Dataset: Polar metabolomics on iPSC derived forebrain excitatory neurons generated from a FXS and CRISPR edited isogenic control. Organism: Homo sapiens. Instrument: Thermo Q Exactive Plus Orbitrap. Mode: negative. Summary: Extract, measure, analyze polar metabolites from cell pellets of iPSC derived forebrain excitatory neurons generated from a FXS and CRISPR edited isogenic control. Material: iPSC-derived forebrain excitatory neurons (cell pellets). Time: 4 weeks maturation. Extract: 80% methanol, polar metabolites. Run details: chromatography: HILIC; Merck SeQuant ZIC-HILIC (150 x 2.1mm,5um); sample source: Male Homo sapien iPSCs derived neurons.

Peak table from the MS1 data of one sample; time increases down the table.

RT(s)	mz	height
159	134.006	1.3e5
159	116.911	1.0e5
159	118.944	5.7e4
159	116.946	5.3e4
159	90.970	5.0e4
160	78.958	7.3e4
160	185.154	5.2e4
160	256.084	4.2e4
160	220.101	3.8e4
160	235.083	3.3e4
161	420.070	1.3e5
161	106.048	7.8e4
161	137.054	7.6e4
161	120.032	6.3e4
161	141.091	5.2e4
161	129.045	4.7e4
161	155.070	3.9e4
162	265.011	3.9e4
163	106.043	7.5e4
163	192.066	7.4e4
163	178.073	7.3e4
163	148.070	6.3e4
163	150.001	5.9e4
163	96.044	5.8e4
163	263.105	5.4e4
163	93.027	4.9e4
163	176.093	4.6e4
163	201.041	4.6e4
163	153.066	4.5e4
163	112.003	4.5e4
163	293.127	3.5e4
164	104.974	1.4e5
164	106.036	8.0e4
164	217.084	7.9e4
164	207.088	7.4e4
164	126.030	7.3e4
164	131.060	7.1e4
164	195.067	7.0e4
164	141.029	6.0e4
164	139.061	4.9e4
166	142.040	1.6e5
166	144.019	1.0e5
166	122.054	8.7e4
166	109.003	8.1e4
166	144.945	5.9e4
166	186.067	5.7e4
166	149.071	5.3e4
166	123.038	5.0e4
166	83.032	4.8e4
166	245.103	4.3e4
166	198.041	4.0e4
166	371.060	3.5e4
167	118.004	1.2e5
167	131.043	9.2e4
167	106.043	8.7e4
167	146.046	8.7e4
167	188.082	8.1e4
167	131.070	7.5e4
167	215.057	7.0e4
167	164.065	6.8e4
167	215.068	6.8e4
167	92.013	6.1e4
167	206.068	6.0e4
167	170.071	6.0e4
167	205.092	5.9e4
167	199.081	5.7e4
167	121.003	5.2e4
167	174.086	4.8e4
167	190.081	4.7e4
167	221.104	4.7e4
167	188.046	4.6e4
167	188.065	4.5e4
167	113.023	3.4e4
169	124.039	5.1e4
169	336.132	3.2e4
170	399.127	9.9e4
170	168.049	5.7e4
172	108.032	1.0e5
172	174.041	7.7e4
172	181.051	6.6e4
172	107.060	6.4e4
172	155.045	6.1e4
172	192.088	5.6e4
172	216.052	5.6e4
172	217.109	5.5e4
172	107.031	4.6e4
172	245.079	3.9e4
172	766.539	3.9e4
172	169.086	3.3e4
172	260.115	3.3e4
173	117.020	2.8e5
173	235.937	2.3e5
173	184.097	9.9e4
173	154.061	9.1e4
173	106.980	8.9e4
173	137.939	5.5e4
173	72.008	4.4e4
173	221.068	4.0e4
174	167.107	6.0e4
176	139.006	6.4e4
176	175.025	6.2e4
176	167.045	4.2e4
176	237.934	3.5e4
177	115.039	2.0e5
177	106.036	8.3e4
177	209.045	5.5e4
177	85.998	3.8e4
179	95.060	9.5e4
179	145.059	5.9e4
179	124.039	4.9e4
179	103.029	4.2e4
179	172.957	3.8e4
180	170.046	1.2e5
180	106.043	9.1e4
180	126.019	8.5e4
180	189.089	7.6e4
180	197.057	7.5e4
180	164.057	6.6e4
180	168.077	6.5e4
180	127.075	6.3e4
180	186.041	6.1e4
180	176.065	6.0e4
180	235.074	5.9e4
180	84.044	5.7e4
180	129.045	5.6e4
180	256.095	5.0e4
180	120.032	4.7e4
180	110.071	4.0e4
180	269.079	3.8e4
182	154.086	6.4e4
182	132.048	4.3e4
183	194.104	2.4e5
183	119.043	8.9e4
183	165.018	8.2e4
183	216.052	6.0e4
183	149.071	5.9e4
183	85.998	4.6e4
183	78.958	4.4e4
183	221.068	4.3e4
183	232.120	3.3e4
185	117.020	2.5e5
185	188.093	1.7e5
185	179.057	1.3e5
185	115.014	1.2e5
185	117.045	1.2e5
185	123.030	9.5e4
185	106.037	9.0e4
185	189.041	8.9e4
185	106.044	8.8e4
185	123.066	8.5e4
185	84.019	7.9e4
185	149.082	7.9e4
185	134.054	7.3e4
185	215.105	6.3e4
185	119.048	5.8e4
185	180.041	5.7e4
185	168.041	5.2e4
185	152.082	4.8e4
185	245.115	4.8e4
185	198.041	4.8e4
185	147.075	4.6e4
185	194.056	4.5e4
185	163.070	4.3e4
185	166.017	4.3e4
185	144.043	4.3e4
185	95.979	4.2e4
185	460.062	4.0e4
185	111.044	3.7e4
185	113.023	3.7e4
186	97.003	1.1e5
186	100.998	8.5e4
186	76.987	7.2e4
186	124.014	7.2e4
186	73.016	7.1e4
186	93.027	5.9e4
186	127.014	5.5e4
186	125.071	5.5e4
186	139.061	5.5e4
186	179.093	4.9e4
186	151.014	3.4e4
188	97.065	1.2e5
188	133.991	6.3e4
188	122.975	5.6e4
188	103.998	5.0e4
189	143.070	1.2e5
189	96.044	6.5e4
189	211.097	6.4e4
189	139.014	5.5e4
190	176.093	7.6e4
190	176.065	4.9e4
190	111.008	3.2e4
192	221.068	4.2e4
192	124.039	3.8e4
193	190.054	1.3e5
193	116.034	7.3e4
193	163.112	6.1e4
193	176.020	6.0e4
193	94.037	4.8e4
194	355.055	3.1e4
195	126.929	2.1e5
195	128.926	1.5e5
195	79.956	8.2e4
195	261.223	3.1e4
196	122.032	2.3e5
196	128.938	2.1e5
196	126.949	1.0e5
196	126.980	8.8e4
196	126.920	7.6e4
196	128.978	6.9e4
196	352.041	6.2e4
196	128.917	5.6e4
196	92.974	3.8e4
198	128.927	2.6e5
198	70.945	8.4e4
198	72.008	5.7e4
198	158.081	5.4e4
198	220.101	3.5e4
198	255.088	3.3e4
199	85.945	2.1e5
199	224.023	1.4e5
199	128.885	9.5e4
199	72.942	8.4e4
199	256.876	7.1e4
199	84.917	5.3e4
199	375.031	5.0e4
199	185.154	4.7e4
201	107.037	2.3e5
201	149.082	1.1e5
201	170.081	1.1e5
201	240.100	9.3e4
201	137.071	8.7e4
201	246.100	6.6e4
201	244.120	6.3e4
201	124.014	5.6e4
201	217.084	4.7e4
201	240.108	4.3e4
201	248.973	4.3e4
201	103.998	4.1e4
201	221.068	3.6e4
201	292.132	3.4e4
202	72.992	1.5e5
202	167.107	4.8e4
202	206.068	4.5e4
202	136.998	4.0e4
203	101.060	2.0e5
203	164.071	1.6e5
205	126.930	2.1e5
205	96.968	7.6e4
205	94.037	4.9e4
205	334.896	3.5e4
208	172.957	6.4e4
208	174.041	5.9e4
208	78.958	4.5e4
208	79.956	3.6e4
209	117.020	1.8e5
209	84.044	5.7e4
209	216.052	5.2e4
209	192.088	5.1e4
209	113.023	4.9e4
209	194.905	4.6e4
211	99.007	1.4e5
211	172.070	1.3e5
211	181.051	6.2e4
211	112.003	5.4e4
211	141.029	5.2e4
211	126.030	5.1e4
211	199.098	5.0e4
211	155.045	4.9e4
211	215.105	4.8e4
211	217.084	4.7e4
211	76.987	4.5e4
211	201.041	4.4e4
211	125.071	4.4e4
211	124.014	4.3e4
211	173.065	4.1e4
211	188.046	3.5e4
211	151.014	3.5e4
212	121.003	5.4e4
212	176.038	4.9e4
212	141.091	4.3e4
214	140.071	3.3e4
215	199.978	1.0e5
215	71.012	7.4e4
215	80.010	4.1e4
215	139.006	3.9e4
215	156.066	3.3e4
215	254.076	3.2e4
216	117.055	1.2e5
216	165.018	6.5e4
216	95.979	5.0e4
216	174.030	4.9e4
216	111.008	4.2e4
216	163.025	4.2e4
216	201.975	3.6e4
218	147.075	4.2e4
218	126.055	3.9e4
218	169.017	3.7e4
218	204.077	3.7e4
219	117.020	1.8e5
219	111.044	6.4e4
219	134.894	3.2e4
221	124.039	5.3e4
221	132.867	3.9e4
221	123.038	3.7e4
222	106.036	6.9e4
222	203.001	4.2e4
224	129.018	1.2e5
224	134.054	7.5e4
224	127.014	4.2e4
224	190.081	4.1e4
224	167.107	3.7e4
225	79.956	4.9e4
225	166.017	4.8e4
225	92.974	3.3e4
227	201.041	5.4e4
227	268.925	3.1e4
228	155.035	2.5e5
228	135.019	1.5e5
228	201.089	1.5e5
228	170.046	1.3e5
228	119.043	1.2e5
228	117.045	1.2e5
228	172.051	1.2e5
228	147.055	1.1e5
228	121.059	1.1e5
228	136.014	9.1e4
228	84.019	8.8e4
228	149.082	8.3e4
228	227.068	7.5e4
228	106.043	7.4e4
228	254.116	7.3e4
228	199.098	6.9e4
228	215.057	6.9e4
228	112.003	6.7e4
228	141.020	6.5e4
228	110.071	6.4e4
228	216.052	5.9e4
228	129.045	5.9e4
228	186.067	5.7e4
228	155.045	5.6e4
228	208.062	5.6e4
228	120.032	5.5e4
228	174.086	5.4e4
228	119.048	5.3e4
228	258.100	5.2e4
228	107.031	5.0e4
228	173.057	4.5e4
228	254.080	3.3e4
228	265.096	3.2e4
229	76.003	2.8e5
229	93.045	1.4e5
229	115.014	1.3e5
229	79.029	1.1e5
229	153.030	1.1e5
229	106.044	9.7e4
229	106.036	8.9e4
229	164.065	8.1e4
229	76.987	7.9e4
229	73.016	7.5e4
229	109.003	7.3e4
229	199.081	7.2e4
229	186.041	7.0e4
229	107.060	6.8e4
229	137.054	6.7e4
229	121.003	6.4e4
229	141.030	6.3e4
229	171.030	5.9e4
229	152.082	5.8e4
229	127.039	5.6e4
229	119.070	5.4e4
229	145.059	4.9e4
229	163.069	4.7e4
229	136.039	4.6e4
229	113.023	4.0e4
229	248.973	3.7e4
231	150.055	1.8e5
231	97.003	1.1e5
231	123.066	8.4e4
231	221.068	4.1e4
231	85.039	3.5e4
231	96.019	3.2e4
232	124.014	6.4e4
232	215.104	6.1e4
232	109.051	5.5e4
232	125.071	5.0e4
232	179.093	4.8e4
232	198.041	4.5e4
232	178.081	4.2e4
232	83.032	4.1e4
232	112.014	3.9e4
232	103.029	3.7e4
234	152.001	2.4e5
234	214.109	9.5e4
234	220.084	8.7e4
234	167.107	5.3e4
234	94.037	4.4e4
234	164.890	3.7e4
234	185.118	3.3e4
235	224.104	1.8e5
235	228.932	9.1e4
